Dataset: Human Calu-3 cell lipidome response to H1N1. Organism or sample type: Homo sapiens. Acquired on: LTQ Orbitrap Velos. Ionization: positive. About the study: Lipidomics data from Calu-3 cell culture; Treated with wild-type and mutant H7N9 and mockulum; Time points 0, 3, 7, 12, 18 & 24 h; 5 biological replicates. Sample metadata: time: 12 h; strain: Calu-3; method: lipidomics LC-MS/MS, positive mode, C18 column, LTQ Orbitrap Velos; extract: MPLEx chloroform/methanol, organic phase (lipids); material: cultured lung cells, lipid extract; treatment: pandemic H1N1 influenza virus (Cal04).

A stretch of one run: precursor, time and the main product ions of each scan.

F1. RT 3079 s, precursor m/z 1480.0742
468.3683	4
649.5320	3
690.5409	4
716.1521	3
720.5904	34
721.6514	70
722.5917	50
723.6559	13
732.6698	4
733.7363	6
734.6353	5
735.6040	14
736.6649	4
746.7163	4
747.7571	7
748.7074	9
749.6755	4
758.5905	42
759.6069	100
760.5804	72
761.7194	13
762.7017	3
766.8275	4
772.9177	10
773.6769	3
774.7906	11
775.6898	3
791.4358	4
942.7897	8
944.7399	4
1226.0934	6
1227.0077	8
1420.1857	4
1421.1412	5
1448.2006	7
1449.3540	3

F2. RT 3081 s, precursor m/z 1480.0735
468.4284	2
649.4467	2
719.9341	4
720.6016	75
721.5833	95
722.6909	19
732.7056	7
733.7059	4
734.6959	12
735.6144	12
736.6255	4
746.6874	6
747.7019	4
748.7615	2
758.6243	98
759.5992	100
760.5735	32
761.6630	3
762.9012	2
766.7410	2
772.7539	7
773.6973	17
774.6461	7
790.5829	3
843.8018	2
844.8568	2
903.7302	6
904.7783	6
916.7852	2
941.6875	5
942.7784	8
943.7681	5
944.7544	2
1225.9174	6
1420.0896	9
1421.1262	7

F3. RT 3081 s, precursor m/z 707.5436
184.0363	100
185.0445	17
186.1343	4
266.2347	2
267.2030	3
313.2105	2
333.2368	1
384.3323	3
399.8376	3
451.2638	2
469.3633	3
519.3580	1
561.6145	2
579.2946	2
583.7196	5
682.7972	5
686.2570	3

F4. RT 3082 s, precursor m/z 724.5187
327.2649	4
361.3383	8
364.1936	3
365.3722	3
552.9535	7
578.4697	8
598.6208	5
599.6451	4
600.5659	100
601.6309	13
665.3950	5
669.2715	5

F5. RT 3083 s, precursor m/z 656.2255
181.2035	3
184.1649	3
187.0721	2
201.2526	5
203.1767	13
213.2124	4
255.1689	3
259.1825	3
271.2056	4
279.2624	3
287.2754	2
295.2315	6
302.2910	4
303.3766	4
316.0341	1
321.3705	2
325.3978	4
341.3117	12
369.4342	100
370.3366	11
372.3610	6
373.2244	3
375.3010	4
385.2875	2
423.9591	5
477.4555	2
497.4610	2
526.3637	4
581.6989	2
585.6219	5
607.4329	2

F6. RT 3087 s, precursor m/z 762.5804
104.1071	1
124.9999	3
184.0733	100
185.0769	19
186.0776	19
187.0813	4

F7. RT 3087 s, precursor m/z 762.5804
184.0829	100
184.9967	21
185.9993	27
187.1447	6
188.0565	3
299.3621	1
478.2922	1
498.4884	1
510.4192	1
522.5135	1
577.6764	13
621.6579	3
664.5103	4
665.5662	2
703.6333	9
719.4702	2
744.6991	9

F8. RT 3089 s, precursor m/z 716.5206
184.0241	100
185.1167	12
217.0816	1
265.1009	4
296.2632	4
377.1133	3
397.3751	2
480.5635	3
505.8363	3
536.6968	3
575.5836	100
576.6010	41
673.6477	5
688.5425	2
699.8433	15
700.7181	3

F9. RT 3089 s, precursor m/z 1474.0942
690.5397	1
692.6985	1
707.7225	1
714.5691	8
715.5926	15
716.6830	100
717.6514	1
728.8611	2
729.7524	2
730.6998	13
732.6448	10
733.6840	3
741.8151	3
742.6547	15
746.8082	3
756.6882	3
758.6124	95
759.5956	11
760.6549	6
766.5648	1
767.6742	2
772.6219	19
773.7271	1
782.6724	2
801.6434	2
843.6853	3
897.6859	2
898.7084	1
899.6423	4
915.7111	2
941.6958	8
942.4657	3
1414.4321	3
1415.1891	6

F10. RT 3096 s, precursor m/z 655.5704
147.1272	1
169.1145	1
171.1015	3
173.0659	3
175.1387	2
177.1883	3
193.2380	2
201.0356	2
203.1835	3
213.1684	5
215.0663	2
227.1107	6
229.2346	2
235.1893	3
241.1248	8
267.2392	6
269.1827	4
277.1363	2
315.3193	9
317.0802	2
328.1879	2
341.3369	5
343.8074	3
369.4199	100
371.3755	2
429.4416	3
433.8069	1
460.3842	3
463.5334	2
529.4948	2
563.6761	4
571.6387	2
599.1953	4
612.5872	3
639.3248	2
643.1424	2

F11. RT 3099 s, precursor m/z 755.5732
125.0002	1
146.9817	94
147.9849	3
179.9825	1
184.0731	100
185.0768	9
439.2207	1
442.2394	1
549.4872	16
550.4906	25
571.4685	34
572.4724	61
609.5203	2
631.5086	5
695.4601	16
696.4651	34

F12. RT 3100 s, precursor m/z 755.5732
440.4638	8
445.2413	4
482.5090	5
609.7421	23
630.5542	8
631.5994	100
632.6282	6
696.5962	39
712.4398	16
724.2482	10
739.2502	5
742.2974	9
748.8406	8

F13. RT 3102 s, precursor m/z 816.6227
184.0168	45
185.9802	9
431.4333	2
476.2417	6
556.3071	4
630.6921	10
631.7107	24
675.6184	100
701.4318	4
718.5040	24
720.3251	3
750.2357	1
756.8350	2
757.6556	33
781.6967	7
798.8951	1

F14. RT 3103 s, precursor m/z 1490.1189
706.5874	2
732.5383	95
733.5352	1
746.5693	17
758.5906	100
759.5471	5
772.5653	13
784.7839	1
785.6876	1
817.8009	1
843.6429	1
915.6089	6
941.7377	6
1431.0873	4

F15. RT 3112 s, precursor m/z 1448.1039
690.6006	82
691.4879	2
704.6833	10
716.6893	1
732.6644	1
758.6062	100
759.3895	2
772.6333	15
843.7531	1
873.6570	5
941.7126	9
1389.1365	5

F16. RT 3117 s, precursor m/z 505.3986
107.0337	32
180.9301	35
205.9781	37
222.8884	34
295.8166	37
305.1611	36
316.9355	32
446.2735	100
468.8939	40

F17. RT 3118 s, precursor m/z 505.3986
136.1678	24
157.9342	21
181.0106	20
351.1407	86
446.1959	100
484.3630	41
487.0590	50

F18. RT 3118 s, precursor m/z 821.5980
143.0009	1
184.0729	100
185.0763	15
186.0779	2
186.9548	2
247.2616	2
265.0540	1
317.3643	1
326.1652	2
328.0387	2
368.0883	2
391.0777	2
491.1029	2
500.2985	2
509.3086	2
563.9863	2
601.9489	2
633.7617	2
637.4271	6
638.4276	36
707.9050	2
709.3105	4
723.5429	4
765.3820	35
766.3881	7

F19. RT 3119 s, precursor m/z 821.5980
184.0305	5
207.9893	2
321.2624	4
323.0176	4
328.2479	3
343.1758	5
357.2612	3
387.3561	2
479.3995	3
508.5367	3
519.4723	2
566.1428	3
567.9250	2
597.6852	3
613.6754	6
619.6420	2
635.6154	6
638.4779	87
639.5500	21
642.4029	3
654.5431	4
663.4232	4
671.4778	4
679.6256	2
680.6654	3
690.7115	2
697.6731	6
721.4720	3
723.5801	31
734.3418	3
743.8855	3
762.4717	23
763.5850	14
765.4508	100
766.4341	32

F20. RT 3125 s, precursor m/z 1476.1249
690.5988	62
691.5808	71
692.5922	19
704.6049	8
705.6364	8
706.6305	2
716.6259	6
717.6711	5
718.5916	4
758.6095	5
759.7112	4
776.7689	1
784.6257	71
785.6116	100
786.6314	28
798.6260	13
799.6241	15
800.6715	4
870.7135	1
873.6735	3
874.7363	5
875.6707	2
941.7643	1
967.6891	6
968.6410	11
969.7306	2
1416.0490	8
1417.1676	5

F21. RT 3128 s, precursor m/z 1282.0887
538.6483	2
573.1476	27
601.1149	79
601.9048	5
673.0399	2
700.9221	3
750.5396	2
773.2531	14
773.9408	2
784.7344	7
800.0005	2
801.2180	77
801.8893	4
819.1770	21
884.0580	7
924.7622	6
1015.5214	3
1093.9204	6
1175.8878	4
1239.0806	2
1249.1765	2
1262.8025	4
1263.8743	15
1265.0452	100
1266.1455	5

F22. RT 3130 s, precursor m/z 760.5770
184.0200	100
185.0395	27
186.0786	10
496.4331	1

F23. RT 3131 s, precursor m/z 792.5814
184.0047	100
185.0192	9
186.0167	2
508.5076	1
551.4161	2
552.4096	2
605.6372	3
606.5728	3
607.5875	22
651.5375	14
694.5748	4
733.5302	2
774.6841	1

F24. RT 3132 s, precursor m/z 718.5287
184.0776	100
185.1126	18
309.1248	9
377.2014	35
378.3670	5
396.6614	6
399.2671	10
420.3407	6
435.2924	18
504.5413	7
572.6156	14
577.6626	7
618.4742	5
619.6182	10
641.6832	7
643.7045	8
657.6187	16
675.7404	8
700.9574	4

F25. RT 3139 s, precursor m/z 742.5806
166.0369	3
184.1287	100
184.9728	12
336.1843	3
538.2439	3
560.6238	2
597.5773	2
601.4788	9
602.6074	35
607.3653	4
619.9568	2
645.8246	2
683.3821	17
684.6757	7

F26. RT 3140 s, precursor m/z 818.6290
184.1218	100
185.1107	9
339.2800	3
453.3876	11
466.0365	6
498.0628	6
619.9988	3
665.5542	13
673.5140	7
677.7161	7
720.5986	15
721.4984	9
760.6058	9
799.3112	6
800.6320	11

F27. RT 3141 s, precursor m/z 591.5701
127.1661	27
135.1585	11
137.0691	3
139.1540	8
141.1239	35
151.1439	13
155.1820	70
169.0613	27
177.1162	16
183.0725	19
205.1639	14
233.2755	12
237.1277	14
253.2136	100
265.2816	60
279.7889	5
281.1816	32
289.2926	8
293.3420	41
294.2722	11
310.3130	31
321.2468	35
341.3005	16
351.2386	10
357.0930	10
479.2445	10
535.4415	24
573.4420	17

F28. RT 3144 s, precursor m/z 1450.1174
690.5399	39
691.5788	47
692.5689	76
693.3892	2
704.6273	11
705.5900	7
706.5890	11
716.5471	2
717.6271	4
718.6529	4
720.6172	1
732.6484	3
733.5090	4
734.4242	1
746.6517	5
747.6633	2
758.5933	100
759.5668	68
760.6658	19
772.5826	22
773.6579	11
774.6254	2
829.6503	1
874.6658	3
875.6385	4
929.6469	2
941.7224	12
942.6655	6
943.6694	4
1158.9351	1
1390.0724	6
1391.1714	9

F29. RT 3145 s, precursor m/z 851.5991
222.0291	3
272.3333	5
318.0127	5
353.2781	6
419.0970	10
490.5150	5
491.1883	9
525.3241	9
541.4167	2
551.6155	11
567.4515	19
574.1952	11
584.3549	4
666.5428	50
667.4318	17
668.4174	13
669.3983	3
699.3196	3
710.9545	8
724.7120	7
728.5558	3
736.8700	6
743.7965	12
753.7153	100
754.5714	5
764.5428	19
765.6033	8
766.8875	5
780.4362	4
792.6318	53
820.5564	3
833.8438	24
843.1071	12

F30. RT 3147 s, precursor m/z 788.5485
184.0452	27
185.0142	7
186.0085	8
187.0271	1
188.0979	2
339.3973	1
504.4855	1
505.3731	1
506.2114	2
507.5389	1
603.5760	100
604.4694	1
605.5662	2
625.5792	2
647.5486	84
648.7812	2
650.1920	2
665.5862	5
690.5643	6
729.5630	6
745.4963	66
746.3442	2
770.7192	1
